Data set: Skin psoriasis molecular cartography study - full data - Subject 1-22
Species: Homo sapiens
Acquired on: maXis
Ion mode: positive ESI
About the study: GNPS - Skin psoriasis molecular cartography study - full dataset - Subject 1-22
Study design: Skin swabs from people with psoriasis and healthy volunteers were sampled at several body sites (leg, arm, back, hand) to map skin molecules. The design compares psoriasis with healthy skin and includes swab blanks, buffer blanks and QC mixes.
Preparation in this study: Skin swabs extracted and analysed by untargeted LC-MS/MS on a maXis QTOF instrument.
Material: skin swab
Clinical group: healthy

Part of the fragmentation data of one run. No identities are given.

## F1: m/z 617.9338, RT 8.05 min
> 87.046/17
> 133.087/58
> 177.111/93
> 283.173/22
> 333.191/19
> 341.347/19
> 540.009/17
> 609.417/19
> 615.449/61
> 617.935/100

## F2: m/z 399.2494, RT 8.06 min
> 111.116/7
> 152.012/7
> 189.110/13
> 211.049/7
> 227.187/7
> 229.185/8
> 260.091/6
> 339.329/6
> 397.393/6
> 399.246/100

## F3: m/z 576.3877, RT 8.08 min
> 133.086/24
> 177.116/14
> 221.138/12
> 377.213/9
> 565.394/21
> 565.896/8
> 570.323/9
> 573.909/24
> 574.409/10
> 576.383/100

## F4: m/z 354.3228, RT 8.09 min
> 77.007/8
> 111.116/8
> 117.073/7
> 165.090/8
> 313.291/14
> 314.285/8
> 331.303/100
> 332.307/20
> 349.314/11
> 350.317/7

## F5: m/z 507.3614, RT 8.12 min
> 98.104/17
> 133.085/21
> 173.086/14
> 177.104/16
> 210.123/17
> 234.176/14
> 254.292/15
> 327.197/15
> 499.349/24
> 507.359/100

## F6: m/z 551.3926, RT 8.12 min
> 127.148/19
> 133.083/30
> 140.149/12
> 177.113/17
> 233.134/13
> 239.147/23
> 541.428/13
> 543.363/18
> 549.378/26
> 551.390/100

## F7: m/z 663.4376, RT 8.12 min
> 166.061/37
> 183.137/33
> 231.128/33
> 246.139/42
> 311.303/33
> 315.272/34
> 349.942/36
> 391.317/30
> 409.196/30
> 663.442/100

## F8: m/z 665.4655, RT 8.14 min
> 108.084/7
> 165.087/8
> 339.138/6
> 391.312/6
> 409.224/13
> 477.356/7
> 478.357/8
> 482.376/7
> 663.446/17
> 665.459/100

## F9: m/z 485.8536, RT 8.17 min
> 89.058/92
> 97.103/34
> 133.084/100
> 155.100/32
> 232.125/35
> 252.278/32
> 342.333/34
> 435.383/41
> 481.249/44
> 482.263/42

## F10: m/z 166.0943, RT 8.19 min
> 94.015/3
> 124.086/35
> 151.013/5
> 166.098/100

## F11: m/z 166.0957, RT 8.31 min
> 107.062/6
> 109.003/4
> 120.001/6
> 124.085/16
> 125.067/4
> 125.085/9
> 148.087/4
> 166.096/100

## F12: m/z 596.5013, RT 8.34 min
> 101.076/16
> 133.089/17
> 154.123/17
> 164.079/13
> 424.361/14
> 579.479/46
> 580.490/13
> 581.502/14
> 593.581/13
> 596.506/100

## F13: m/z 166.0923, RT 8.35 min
> 107.057/17
> 124.050/15
> 124.088/100
> 126.091/17
> 148.083/29

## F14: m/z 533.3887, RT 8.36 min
> 133.086/16
> 207.100/13
> 234.024/11
> 245.174/11
> 283.168/15
> 284.805/13
> 318.800/11
> 341.332/17
> 531.395/11
> 533.384/100

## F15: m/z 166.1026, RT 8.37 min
> 82.031/9
> 120.046/11
> 120.087/8
> 124.088/100
> 125.087/28
> 139.055/13
> 149.099/5

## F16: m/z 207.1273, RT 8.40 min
> 107.051/16
> 124.091/15
> 150.070/16
> 164.120/12
> 165.075/12
> 165.113/100
> 166.096/32
> 166.121/9

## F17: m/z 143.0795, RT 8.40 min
> 101.070/30
> 102.072/16
> 121.965/10
> 143.082/100

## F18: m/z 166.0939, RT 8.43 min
> 124.086/12
> 125.069/2
> 125.089/4
> 151.013/4
> 166.097/100

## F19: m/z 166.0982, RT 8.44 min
> 107.059/9
> 107.086/8
> 124.086/26
> 166.095/100

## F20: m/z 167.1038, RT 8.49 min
> 80.947/11
> 107.043/6
> 109.073/11
> 124.085/100
> 125.084/30
> 126.053/18
> 151.011/13

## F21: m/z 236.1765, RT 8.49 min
> 86.098/100
> 87.101/66
> 136.060/14
> 177.073/20
> 177.133/17
> 193.071/23
> 201.127/13
> 233.969/11

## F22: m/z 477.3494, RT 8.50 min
> 209.073/21
> 252.052/14
> 281.186/17
> 335.262/16
> 384.165/22
> 400.727/18
> 421.336/13
> 475.331/35
> 475.408/14
> 477.352/100

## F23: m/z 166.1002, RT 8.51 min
> 124.085/16
> 124.120/2
> 125.083/7
> 148.086/5
> 149.023/2
> 163.065/1
> 166.097/100

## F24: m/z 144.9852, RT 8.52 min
> 102.076/9
> 103.057/12
> 104.043/49
> 121.966/100
> 144.983/94

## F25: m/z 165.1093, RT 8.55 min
> 124.085/100
> 125.082/12
> 148.081/14
> 149.084/12
> 165.111/44

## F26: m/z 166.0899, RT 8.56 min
> 84.043/22
> 124.085/100
> 124.127/22
> 125.106/25
> 126.063/22
> 136.088/29
> 148.089/32
> 149.086/20
> 150.070/60
> 151.010/20

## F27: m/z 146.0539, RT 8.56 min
> 103.048/17
> 104.045/100
> 121.969/19
> 123.963/26
> 130.030/18
> 146.056/28

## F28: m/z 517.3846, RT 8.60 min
> 113.061/9
> 195.144/42
> 202.976/10
> 233.112/100
> 235.133/18
> 329.167/11
> 476.393/7
> 499.199/7
> 515.382/19
> 517.382/79

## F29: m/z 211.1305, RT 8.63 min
> 129.061/25
> 150.065/17
> 151.067/10
> 152.006/22
> 168.076/100
> 172.039/14

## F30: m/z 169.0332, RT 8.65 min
> 83.020/38
> 126.120/5
> 151.012/23
> 152.013/36
> 169.033/100

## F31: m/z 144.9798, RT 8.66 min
> 101.069/6
> 102.071/7
> 103.950/3
> 104.046/48
> 106.141/3
> 121.964/75
> 122.965/7
> 129.025/6
> 144.983/100

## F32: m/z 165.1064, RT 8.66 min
> 122.067/32
> 124.088/100
> 147.090/25
> 149.063/29
> 149.088/25

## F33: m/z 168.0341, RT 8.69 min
> 151.010/37
> 152.010/18
> 166.102/5
> 168.036/100

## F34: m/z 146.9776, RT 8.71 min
> 103.055/27
> 104.044/78
> 105.955/20
> 106.007/4
> 123.963/100
> 129.029/27
> 130.028/37
> 146.980/78

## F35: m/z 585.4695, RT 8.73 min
> 99.076/12
> 123.053/15
> 163.062/12
> 180.894/11
> 248.863/12
> 327.216/13
> 381.101/15
> 383.323/14
> 411.359/17
> 585.476/100

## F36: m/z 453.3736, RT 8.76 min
> 123.119/13
> 179.176/18
> 186.141/18
> 191.186/19
> 201.164/16
> 203.177/18
> 213.157/14
> 219.213/15
> 243.203/14
> 453.377/100

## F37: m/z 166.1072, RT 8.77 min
> 124.088/100
> 125.080/17
> 149.087/8

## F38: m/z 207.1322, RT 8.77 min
> 125.085/11
> 148.083/12
> 150.064/6
> 165.064/11
> 165.113/100
> 166.097/11

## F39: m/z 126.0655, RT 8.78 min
> 125.078/45
> 125.160/2
> 126.031/19
> 126.067/100
> 126.090/13

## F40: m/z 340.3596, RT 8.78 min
> 123.115/16
> 171.997/16
> 255.113/7
> 284.814/10
> 340.360/100

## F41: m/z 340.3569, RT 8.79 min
> 125.130/48
> 312.166/41
> 338.338/100

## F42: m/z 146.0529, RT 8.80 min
> 86.045/10
> 104.046/56
> 121.965/100
> 122.962/8
> 123.964/28
> 130.023/18
> 131.965/7

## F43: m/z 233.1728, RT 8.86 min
> 86.096/100
> 163.084/17
> 173.029/23
> 190.057/26
> 190.914/11
> 191.137/21
> 192.904/11
> 208.917/29
> 215.036/12
> 216.132/24

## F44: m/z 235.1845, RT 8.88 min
> 86.096/19
> 175.112/2
> 178.147/2
> 179.104/2
> 190.012/2
> 191.086/2
> 235.181/100

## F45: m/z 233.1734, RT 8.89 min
> 86.096/100
> 147.014/26
> 164.100/9
> 189.070/26
> 190.901/27
> 191.099/20
> 191.907/28
> 192.108/18
> 215.119/27

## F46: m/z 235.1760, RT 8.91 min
> 86.097/100

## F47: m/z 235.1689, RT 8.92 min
> 86.097/100
> 135.054/56
> 190.021/61
> 194.132/18

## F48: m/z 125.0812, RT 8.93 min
> 85.040/4
> 107.062/5
> 125.082/100

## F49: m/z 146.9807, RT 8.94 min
> 103.048/24
> 104.045/100
> 105.953/19
> 123.967/76
> 130.036/16
> 146.977/39

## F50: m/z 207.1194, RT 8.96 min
> 84.961/20
> 147.047/11
> 148.045/11
> 148.091/18
> 149.075/19
> 149.089/12
> 165.115/100
> 166.098/42
> 179.090/15

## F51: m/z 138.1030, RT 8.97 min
> 137.103/34
> 138.100/100

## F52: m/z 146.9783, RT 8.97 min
> 101.115/17
> 104.046/40
> 122.968/6
> 123.964/100
> 130.023/52
> 133.963/11
> 135.946/8

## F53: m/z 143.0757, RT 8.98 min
> 101.072/100
> 101.893/5
> 121.964/19

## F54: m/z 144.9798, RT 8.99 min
> 85.039/16
> 101.068/8
> 103.048/22
> 103.952/7
> 104.047/37
> 121.967/96
> 122.966/8
> 129.031/18
> 131.964/11
> 144.981/100

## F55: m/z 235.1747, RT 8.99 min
> 86.096/100
> 174.090/21
> 177.782/4
> 178.100/22
> 191.101/22

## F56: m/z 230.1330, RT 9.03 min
> 82.944/84
> 184.883/55
> 189.107/100

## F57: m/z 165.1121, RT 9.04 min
> 119.086/6
> 124.087/36
> 125.084/10
> 148.079/7
> 165.113/100

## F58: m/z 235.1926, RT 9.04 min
> 86.096/100
> 87.976/36
> 111.985/13
> 158.051/18

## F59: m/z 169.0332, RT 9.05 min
> 108.998/23
> 150.071/100
> 151.017/75
> 152.014/57

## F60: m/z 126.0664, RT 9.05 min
> 125.085/70
> 126.024/5
> 126.066/100
> 126.087/13
> 126.105/7
